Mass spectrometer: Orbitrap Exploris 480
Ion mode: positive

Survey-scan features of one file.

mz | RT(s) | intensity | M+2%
471.346 | 35 | 4.7e4 | -
474.851 | 35 | 4.2e4 | -
499.848 | 35 | 4.0e4 | -
476.081 | 35 | 3.7e4 | -
450.290 | 35 | 3.1e4 | -
498.126 | 35 | 2.9e4 | -
462.205 | 35 | 2.0e5 | -
488.301 | 35 | 1.8e5 | -
474.871 | 35 | 1.6e5 | -
459.179 | 35 | 1.5e5 | -
492.881 | 35 | 1.4e5 | -
453.317 | 35 | 1.2e5 | -
485.113 | 35 | 1.1e5 | -
455.182 | 35 | 9.9e4 | -
487.952 | 35 | 9.3e4 | -
487.914 | 35 | 7.6e4 | -
451.451 | 35 | 6.2e4 | -
485.287 | 35 | 6.0e4 | -
464.153 | 35 | 5.7e4 | -
491.167 | 35 | 5.4e4 | -
488.917 | 35 | 4.9e4 | -
466.317 | 35 | 4.8e4 | -
479.888 | 35 | 4.8e4 | -
495.861 | 35 | 4.4e4 | -
477.320 | 35 | 4.3e4 | -
470.949 | 35 | 4.2e4 | -
498.863 | 35 | 3.9e4 | -
494.501 | 35 | 3.6e4 | -
471.162 | 35 | 3.6e4 | -
491.240 | 35 | 3.6e4 | -
459.959 | 35 | 3.1e4 | -
452.955 | 35 | 3.0e4 | -
494.881 | 35 | 2.6e4 | -
496.508 | 35 | 2.3e4 | -
487.520 | 35 | 2.2e4 | -
493.349 | 36 | 1.6e5 | -
477.931 | 36 | 9.6e4 | -
453.252 | 36 | 7.0e4 | -
467.225 | 36 | 6.9e4 | -
473.937 | 36 | 3.4e4 | -
458.257 | 36 | 3.2e4 | -
491.482 | 36 | 3.0e4 | -
470.902 | 36 | 2.9e4 | -
462.322 | 36 | 2.8e4 | -
465.354 | 37 | 9.3e4 | -
453.430 | 37 | 6.3e4 | -
494.388 | 37 | 6.3e4 | -
477.465 | 37 | 4.7e4 | -
469.293 | 37 | 4.4e4 | -
497.931 | 37 | 3.6e4 | -
477.248 | 37 | 2.9e4 | -
486.878 | 37 | 2.9e4 | -
487.109 | 37 | 2.5e4 | -
480.514 | 38 | 1.7e5 | -
486.999 | 38 | 1.3e5 | -
479.482 | 38 | 1.3e5 | -
480.886 | 38 | 8.9e4 | -
468.910 | 38 | 6.5e4 | -
493.859 | 38 | 5.8e4 | -
481.963 | 38 | 5.7e4 | -
498.063 | 38 | 4.9e4 | -
465.430 | 38 | 4.5e4 | -
499.953 | 38 | 4.0e4 | -
491.013 | 38 | 3.8e4 | -
452.428 | 38 | 2.9e4 | -
453.015 | 38 | 2.7e4 | -
482.862 | 38 | 2.6e4 | -
479.409 | 38 | 9.0e4 | -
492.862 | 38 | 7.6e4 | -
493.497 | 38 | 7.5e4 | -
455.970 | 38 | 6.1e4 | -
482.965 | 38 | 5.5e4 | -
465.467 | 38 | 5.4e4 | -
465.215 | 38 | 5.3e4 | -
463.909 | 38 | 4.7e4 | -
458.331 | 38 | 4.6e4 | -
470.352 | 38 | 4.4e4 | -
475.266 | 38 | 3.9e4 | -
471.944 | 38 | 3.8e4 | -
460.983 | 38 | 3.3e4 | -
473.217 | 38 | 3.1e4 | -
456.440 | 38 | 3.0e4 | -
481.425 | 39 | 1.9e5 | -
463.150 | 39 | 1.5e5 | -
478.890 | 39 | 1.3e5 | -
493.947 | 39 | 7.5e4 | -
494.351 | 39 | 5.5e4 | -
493.983 | 39 | 5.4e4 | -
478.534 | 39 | 5.3e4 | -
494.904 | 39 | 4.7e4 | -
472.241 | 39 | 4.3e4 | -
485.475 | 39 | 3.8e4 | -
485.306 | 39 | 3.4e4 | -
466.500 | 39 | 3.2e4 | -
489.014 | 39 | 3.0e4 | -
460.415 | 39 | 3.0e4 | -
455.296 | 39 | 3.0e4 | -
487.019 | 39 | 2.3e4 | -
471.853 | 40 | 1.9e5 | -
479.868 | 40 | 1.8e5 | -
